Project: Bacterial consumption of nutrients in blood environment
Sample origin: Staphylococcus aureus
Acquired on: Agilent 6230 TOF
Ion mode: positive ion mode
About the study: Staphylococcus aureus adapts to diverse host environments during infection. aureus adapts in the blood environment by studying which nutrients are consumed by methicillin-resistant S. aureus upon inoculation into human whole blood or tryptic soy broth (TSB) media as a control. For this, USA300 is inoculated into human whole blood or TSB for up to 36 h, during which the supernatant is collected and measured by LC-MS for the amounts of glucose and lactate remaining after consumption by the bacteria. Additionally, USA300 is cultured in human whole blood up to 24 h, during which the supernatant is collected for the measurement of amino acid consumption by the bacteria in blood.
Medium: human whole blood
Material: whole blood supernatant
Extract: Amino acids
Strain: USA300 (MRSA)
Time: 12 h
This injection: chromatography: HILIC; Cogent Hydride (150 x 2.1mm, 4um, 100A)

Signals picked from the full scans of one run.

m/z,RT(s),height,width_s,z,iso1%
587.551,238,1.2e4,112,-,-
484.154,238,6.6e3,20,-,-
128.101,238,6.6e3,24,-,-
427.244,238,6.6e3,12,-,-
570.459,239,1.5e4,193,-,-
182.109,239,1.5e4,8,-,-
481.272,239,1.3e4,18,-,-
421.240,239,8.5e3,126,-,-
546.392,239,7.2e3,7,-,-
149.124,239,7.1e3,43,-,-
497.263,239,6.8e3,30,-,-
582.417,239,6.6e3,16,-,-
525.291,240,1.3e4,10,-,-
636.408,240,7.9e3,9,-,-
393.214,240,6.5e3,10,-,-
241.225,241,1.1e4,95,-,-
125.071,241,1.0e4,12,-,-
422.308,241,9.2e3,60,-,-
450.335,241,8.2e3,30,-,-
477.323,241,7.4e3,9,-,-
520.343,242,1.8e4,43,1,33
614.488,242,1.4e4,194,-,-
149.055,242,1.2e4,8,-,-
239.228,243,3.1e4,88,-,-
490.227,243,1.1e4,11,-,-
722.504,243,7.9e3,130,-,-
565.362,243,7.0e3,40,-,-
572.154,244,2.6e4,32,-,-
588.477,244,1.6e4,33,-,-
182.102,244,1.6e4,4,-,-
190.142,244,8.2e3,11,-,-
714.094,244,7.4e3,9,-,-
193.100,244,6.6e3,16,-,-
263.156,245,1.3e4,10,-,-
218.150,245,8.6e3,12,-,-
677.337,245,6.6e3,190,-,-
594.135,246,1.3e4,33,-,-
451.318,246,7.4e3,13,-,-
902.527,247,1.7e4,35,1,50
185.160,247,1.4e4,79,-,-
924.508,247,1.1e4,34,1,77
135.119,247,1.1e4,84,-,-
638.658,247,8.1e3,103,-,-
542.229,247,7.7e3,28,-,-
573.163,247,7.3e3,13,-,-
312.225,247,6.7e3,7,-,-
217.106,248,3.4e4,158,-,-
258.118,248,1.1e4,35,-,-
339.206,248,7.2e3,22,-,-
186.060,249,1.9e4,142,-,-
425.354,249,1.4e4,117,-,-
96.044,249,1.1e4,12,-,-
882.356,249,6.7e3,4,-,-
450.328,250,7.2e3,8,-,-
425.215,250,7.1e3,48,-,-
401.343,251,1.3e4,29,-,-
965.472,251,7.7e3,209,-,-
768.570,251,6.9e3,9,-,-
407.338,251,6.6e3,10,-,-
432.285,251,6.4e3,29,-,-
926.522,252,8.7e3,36,-,-
371.278,252,8.3e3,37,-,-
441.255,252,8.1e3,22,-,-
1008.494,252,8.0e3,206,-,-
393.252,253,1.9e4,12,-,-
620.406,253,1.8e4,12,1,52
401.341,253,1.4e4,24,-,-
125.067,253,9.0e3,18,-,-
600.472,253,7.5e3,157,-,-
439.153,253,6.6e3,8,-,-
828.551,254,3.2e4,31,1,58
149.053,254,1.5e4,9,-,-
165.106,254,1.1e4,42,-,-
472.343,254,9.3e3,160,-,-
190.065,254,8.9e3,5,-,-
235.147,254,8.7e3,8,-,-
293.172,254,8.0e3,14,-,-
330.216,254,7.5e3,7,-,-
478.308,254,7.0e3,20,-,-
505.192,254,6.5e3,58,-,-
844.529,255,1.1e4,20,1,53
150.044,255,9.5e3,20,-,-
636.424,255,9.2e3,37,-,-
491.301,255,9.0e3,10,-,-
450.336,255,8.2e3,6,-,-
352.188,255,7.7e3,58,-,-
846.543,257,9.2e3,34,-,-
586.276,257,7.4e3,184,-,-
830.566,258,2.6e4,39,1,54
522.208,258,1.8e4,14,1,35
802.537,258,1.5e4,29,1,63
647.121,258,8.1e3,10,-,-
702.535,258,8.0e3,161,-,-
546.402,258,6.5e3,22,-,-
151.091,259,2.4e4,24,-,-
528.167,259,1.2e4,10,-,-
658.511,259,1.1e4,194,-,-
218.144,259,7.5e3,26,-,-
490.233,260,9.1e3,15,-,-
372.303,260,7.8e3,36,-,-
